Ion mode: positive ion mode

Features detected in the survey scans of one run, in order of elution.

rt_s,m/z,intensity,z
905,452.401,1.0e1,-
905,117.964,2.5e1,-
905,506.464,1.3e1,-
905,112.975,8.1e0,-
906,505.252,2.0e1,-
906,156.992,2.0e1,-
906,634.638,1.8e1,-
906,548.528,2.4e1,-
906,465.266,1.9e1,-
906,508.494,1.9e1,-
907,447.267,2.1e1,-
907,112.083,9.1e0,-
907,483.469,8.1e0,-
907,114.513,5.1e0,-
907,538.536,2.4e1,-
907,101.964,1.1e1,-
908,496.494,1.4e1,-
908,498.510,1.3e1,-
908,201.976,9.1e0,-
908,338.344,1.9e1,-
908,604.575,1.2e1,-
908,111.638,6.1e0,-
909,156.998,1.7e1,-
909,495.810,6.1e0,-
909,170.098,5.6e0,-
909,110.023,2.1e1,-
909,506.469,1.4e1,-
909,541.211,1.3e1,-
910,565.568,1.4e1,-
910,140.962,1.4e1,-
910,113.975,1.2e1,-
910,113.517,1.2e1,-
910,597.615,1.0e1,-
910,101.012,3.3e1,-
910,103.961,1.4e1,-
910,154.969,1.1e1,-
910,637.319,1.1e1,-
910,700.685,6.1e0,-
911,508.504,2.5e1,-
911,167.989,1.6e1,-
911,285.921,1.3e1,-
911,125.973,1.2e1,-
911,286.914,2.5e1,-
911,539.203,7.1e0,-
912,507.273,2.3e1,-
912,538.550,2.2e1,-
912,620.616,2.0e1,-
912,616.587,1.2e1,-
912,147.958,7.8e0,-
912,524.521,2.2e1,-
912,482.476,2.1e1,-
912,494.814,2.0e1,-
912,526.550,1.9e1,-
912,560.529,1.6e1,-
912,521.481,7.1e0,-
912,217.898,4.1e0,-
913,536.528,2.8e1,-
913,509.491,9.6e0,-
913,687.671,8.1e0,-
913,102.011,7.7e0,-
913,549.532,1.4e1,-
913,207.025,1.0e1,-
913,651.681,1.0e1,-
913,539.550,9.1e0,-
913,528.568,9.1e0,-
913,504.475,8.1e0,-
914,578.578,2.8e1,-
914,338.353,2.6e1,-
914,566.573,2.6e1,-
914,100.960,1.8e1,-
914,147.945,7.1e0,-
914,114.018,3.4e1,-
914,540.553,2.5e1,-
914,313.280,2.2e1,-
914,241.891,1.9e1,-
914,124.970,1.3e1,-
914,551.528,1.3e1,-
914,285.916,1.1e1,-
914,149.024,1.1e1,-
914,153.965,7.1e0,-
915,604.587,2.6e1,-
915,522.514,2.5e1,-
915,550.537,2.3e1,-
915,224.996,1.3e1,-
915,149.941,8.1e0,-
915,111.936,8.1e0,-
915,716.185,7.1e0,-
915,758.750,5.1e0,-
915,124.089,8.1e0,-
916,138.983,3.0e1,-
916,158.966,2.0e1,-
916,113.966,1.5e1,-
916,657.610,1.0e1,-
916,109.526,9.0e0,-
916,550.549,3.4e1,-
916,574.544,2.2e1,-
916,590.573,2.0e1,-
916,183.959,1.4e1,-
916,101.966,1.1e1,-
916,247.885,1.0e1,-
917,548.528,2.6e1,-
917,522.506,2.4e1,-
917,538.538,2.1e1,-
917,170.105,4.1e0,-
917,313.285,2.8e1,-
917,100.957,2.0e1,-
917,110.023,2.0e1,-
917,647.625,1.6e1,-
917,154.980,1.0e1,-
918,568.200,3.5e1,1
918,101.508,3.2e1,-
918,583.224,2.8e1,-
918,554.556,2.7e1,-
918,494.825,2.1e1,-
918,620.631,2.0e1,-
918,111.281,1.3e1,-
918,679.705,9.1e0,-
918,601.545,8.1e0,-
918,580.596,2.4e1,-
918,652.668,1.4e1,-
918,587.570,1.0e1,-
919,102.133,1.8e1,-
919,676.693,1.4e1,-
919,136.027,1.1e1,-
919,484.501,1.1e1,-
919,131.536,1.0e1,-
919,571.509,7.1e0,-
919,625.632,6.1e0,-
919,549.535,1.8e1,-
919,660.649,1.7e1,-
920,578.583,2.6e1,-
920,286.920,2.1e1,-
920,634.638,2.0e1,-
920,704.689,8.1e0,-
920,650.658,2.0e1,-
920,595.609,1.7e1,-
920,498.509,1.5e1,-
920,688.646,9.2e0,-
920,492.458,8.1e0,-
921,620.615,2.3e1,-
921,518.485,1.4e1,-
921,555.574,1.3e1,-
921,185.991,9.6e0,-
921,453.796,2.4e1,-
921,156.997,2.1e1,-
921,635.659,1.9e1,-
921,637.648,1.3e1,-
922,523.515,1.3e1,-
922,354.944,1.0e1,-
922,622.645,2.4e1,-
922,110.020,2.4e1,-
922,496.480,1.8e1,-
922,494.472,1.5e1,-
922,702.683,1.3e1,-
922,597.613,1.2e1,-
923,538.531,3.2e1,-
923,928.249,1.1e1,-
923,110.919,6.6e0,-
923,142.995,2.8e1,-
924,101.510,3.7e1,-
924,676.694,1.5e1,-
924,339.347,1.1e1,-
924,101.965,1.1e1,-
924,313.915,1.0e1,-
925,146.984,3.1e1,-
925,544.515,1.6e1,-
925,149.026,1.3e1,-
925,247.876,8.1e0,-
925,660.651,1.9e1,-
925,125.974,1.1e1,-
925,561.542,1.0e1,-
925,487.379,1.0e1,-
926,145.957,3.5e1,-
926,453.801,2.4e1,-
926,183.965,1.1e1,-
926,594.593,3.1e1,-
926,562.542,3.1e1,-
926,582.595,2.5e1,-
926,605.577,2.3e1,-
926,632.636,2.1e1,-
926,581.602,2.0e1,-
926,684.674,6.3e0,-
927,608.617,3.2e1,-
927,576.557,3.1e1,-
927,511.512,1.9e1,-
927,551.523,1.7e1,-
927,167.988,1.6e1,-
927,615.571,1.5e1,-
927,158.988,9.1e0,-
927,338.352,3.6e1,-
927,596.632,3.0e1,-
927,662.676,2.1e1,-
927,182.193,1.8e1,-
928,634.632,2.5e1,-
928,494.816,1.6e1,-
928,656.634,1.3e1,-
928,673.652,1.1e1,-
928,618.602,3.3e1,-
928,117.963,1.8e1,-
928,563.544,1.6e1,-
